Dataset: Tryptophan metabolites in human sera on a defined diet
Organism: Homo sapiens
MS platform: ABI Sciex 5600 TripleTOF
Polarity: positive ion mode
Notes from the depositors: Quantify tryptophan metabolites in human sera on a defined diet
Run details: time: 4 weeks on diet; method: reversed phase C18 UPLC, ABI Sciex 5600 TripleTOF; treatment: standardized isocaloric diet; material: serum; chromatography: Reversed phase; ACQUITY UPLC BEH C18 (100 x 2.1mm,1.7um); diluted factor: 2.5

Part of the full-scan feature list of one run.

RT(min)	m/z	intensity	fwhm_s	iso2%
1.50	181.117	9.5e1	9	-
1.50	167.083	9.1e1	14	-
1.50	93.079	9.1e1	12	-
1.50	115.060	8.8e1	9	-
1.50	97.072	8.7e1	30	-
1.50	143.120	8.4e1	21	-
1.50	140.084	8.3e1	30	-
1.50	88.082	7.7e1	14	-
1.50	111.125	7.4e1	21	-
1.50	81.076	7.4e1	34	-
1.50	108.053	7.3e1	30	-
1.50	214.168	6.9e1	21	-
1.54	314.180	6.2e1	25	-
1.54	197.176	4.3e1	16	-
1.54	122.071	3.0e1	14	-
1.57	215.039	3.0e2	18	-
1.57	139.015	1.7e2	14	-
1.57	101.031	9.8e1	14	-
1.57	211.127	7.8e1	18	-
1.57	162.091	7.6e1	14	-
1.57	158.097	7.1e1	16	-
1.57	170.136	5.9e1	16	-
1.57	230.163	5.3e1	16	-
1.57	174.128	4.0e1	34	-
1.57	55.057	3.1e1	23	-
1.61	253.208	9.7e1	21	-
1.61	255.257	8.0e1	14	-
1.61	217.180	6.6e1	21	-
1.61	153.105	6.6e1	21	-
1.61	184.152	5.4e1	21	-
1.61	134.081	5.2e1	11	-
1.61	186.169	5.2e1	16	-
1.61	227.129	5.0e1	16	-
1.61	197.144	4.8e1	21	-
1.61	112.049	4.6e1	21	-
1.61	173.146	3.0e1	25	-
1.61	120.092	2.9e1	16	-
1.65	136.052	3.7e2	14	-
1.65	112.085	8.7e1	32	-
1.65	195.142	7.9e1	21	-
1.65	188.147	5.4e1	16	-
1.65	125.034	2.2e1	23	-
1.69	391.329	4.7e2	9	-
1.69	371.144	3.0e2	18	-
1.69	141.177	2.6e2	9	-
1.69	205.107	2.2e2	14	-
1.69	226.286	2.0e2	18	-
1.69	169.211	2.0e2	9	-
1.69	154.064	1.9e2	14	-
1.69	258.161	1.8e2	11	-
1.69	185.110	1.7e2	16	-
1.69	351.344	1.7e2	9	-
1.69	381.321	1.5e2	11	-
1.69	371.357	1.5e2	9	-
1.69	148.110	1.4e2	14	-
1.69	99.124	1.3e2	11	-
1.69	211.167	1.2e2	41	-
1.69	159.099	9.3e1	9	-
1.69	349.333	9.1e1	18	-
1.69	170.097	8.8e1	11	-
1.69	139.051	8.6e1	9	-
1.69	270.307	8.0e1	37	-
1.69	117.064	7.9e1	16	-
1.69	327.114	7.7e1	37	-
1.69	201.072	7.4e1	14	-
1.69	100.120	7.3e1	11	-
1.69	179.124	6.9e1	18	-
1.69	201.100	6.9e1	21	-
1.69	146.072	6.6e1	18	-
1.69	104.079	6.5e1	16	-
1.69	125.071	6.5e1	14	-
1.69	109.075	6.4e1	16	-
1.69	269.277	6.0e1	16	-
1.69	165.106	5.9e1	18	-
1.69	143.096	5.5e1	16	-
1.69	189.977	4.2e1	16	-
1.69	125.107	4.1e1	37	-
1.69	97.972	3.6e1	18	-
1.69	126.102	3.4e1	21	-
1.69	139.087	3.3e1	34	-
1.73	140.106	2.9e2	25	-
1.73	55.011	2.1e2	37	-
1.73	184.115	1.5e2	14	-
1.73	127.159	1.4e2	11	-
1.73	90.062	1.3e2	14	-
1.73	132.077	1.2e2	16	-
1.73	204.106	7.3e1	14	-
1.73	159.059	6.5e1	25	-
1.73	111.089	5.4e1	16	-
1.73	109.912	3.6e1	30	-
1.73	137.108	3.5e1	14	-
1.77	127.050	5.8e2	18	-
1.77	219.197	4.8e2	16	-
1.77	279.126	4.4e2	12	-
1.77	290.192	4.4e2	9	-
1.77	149.037	4.0e2	25	-
1.77	241.277	3.8e2	14	-
1.77	384.349	3.3e2	9	-
1.77	149.106	3.3e2	16	-
1.77	206.139	3.3e2	12	-
1.77	337.059	3.3e2	9	-
1.77	217.128	3.0e2	21	-
1.77	145.063	3.0e2	32	-
1.77	369.393	2.9e2	16	-
1.77	98.992	2.6e2	30	-
1.77	193.143	2.5e2	14	-
1.77	123.064	2.5e2	30	-
1.77	141.081	2.4e2	14	-
1.77	151.125	2.4e2	16	-
1.77	144.116	2.4e2	14	-
1.77	110.069	2.2e2	51	-
1.77	96.052	2.1e2	12	-
1.77	85.107	1.8e2	18	-
1.77	130.097	1.8e2	12	-
1.77	114.101	1.7e2	21	-
1.77	169.142	1.7e2	12	-
1.77	367.343	1.6e2	14	-
1.77	239.262	1.6e2	11	-
1.77	129.066	1.5e2	23	-
1.77	129.030	1.5e2	25	-
1.77	139.125	1.5e2	23	-
1.77	156.117	1.4e2	14	-
1.77	121.040	1.3e2	7	-
1.77	113.069	1.3e2	18	-
1.77	109.036	1.2e2	30	-
1.77	98.068	1.2e2	21	-
1.77	221.178	1.1e2	18	-
1.77	171.097	1.1e2	34	-
1.77	122.106	1.0e2	30	-
1.77	95.093	1.0e2	25	-
1.77	239.113	9.2e1	11	-
1.77	141.104	9.1e1	25	-
1.77	128.043	8.7e1	16	-
1.77	107.094	7.9e1	16	-
1.77	133.040	7.9e1	16	-
1.77	124.086	7.6e1	23	-
1.77	119.097	7.5e1	57	-
1.77	186.130	7.0e1	28	-
1.77	130.135	6.8e1	14	-
1.80	59.053	1.8e2	37	-
1.80	87.050	1.1e2	30	-
1.80	101.068	4.7e1	41	-
1.84	172.113	1.9e2	16	-
1.84	57.037	4.5e1	16	-
1.96	367.193	5.2e2	11	-
1.96	148.946	4.5e2	11	-
1.96	133.941	3.8e2	18	-
1.96	353.360	3.5e2	11	-
1.96	184.076	2.9e2	11	-
1.96	131.941	2.8e2	11	-
1.96	99.977	2.2e2	25	-
1.96	99.052	2.0e2	11	-
1.96	192.052	2.0e2	23	-
1.96	150.942	2.0e2	11	-
1.96	128.077	1.9e2	28	-
1.96	313.178	1.7e2	39	-
1.96	271.122	1.7e2	14	-
1.96	138.067	1.6e2	9	-
1.96	270.310	1.4e2	16	-
1.96	109.110	1.3e2	37	-
1.96	152.083	1.3e2	9	-
1.96	200.094	1.3e2	14	-
1.96	223.087	1.2e2	30	-
1.96	166.065	1.2e2	7	-
1.96	131.094	1.2e2	28	-
1.96	202.125	1.1e2	37	-
1.96	102.099	9.9e1	46	-
1.96	107.914	9.2e1	14	-
1.96	160.111	9.0e1	25	-
1.96	147.127	8.3e1	16	-
1.96	123.090	8.2e1	11	-
1.96	105.042	8.2e1	11	-
1.96	137.145	8.0e1	11	-
1.96	281.077	7.5e1	18	-
1.96	154.099	7.4e1	28	-
1.96	170.112	6.2e1	11	-
1.96	123.127	5.9e1	21	-
1.96	225.148	5.3e1	32	-
1.96	130.133	5.1e1	11	-
1.96	101.031	4.2e1	14	-
1.96	116.118	3.8e1	32	-
2.00	183.069	4.8e2	9	-
2.00	167.073	3.9e2	9	-
2.00	80.055	2.7e2	21	-
2.00	135.938	2.1e2	14	-
2.00	234.117	1.7e2	16	-
2.00	155.097	1.4e2	41	-
2.00	75.032	5.8e1	11	-
2.00	146.949	5.7e1	16	-
2.00	103.047	4.2e1	11	-
2.00	131.129	4.1e1	11	-
2.00	97.036	4.1e1	48	-
2.00	174.167	3.9e1	9	-
2.00	76.045	3.8e1	11	-
2.00	125.997	3.6e1	11	-
2.00	56.015	3.6e1	11	-
2.00	81.039	3.3e1	16	-
2.00	137.936	3.3e1	16	-
2.00	60.085	3.1e1	39	-
2.00	121.076	3.0e1	18	-
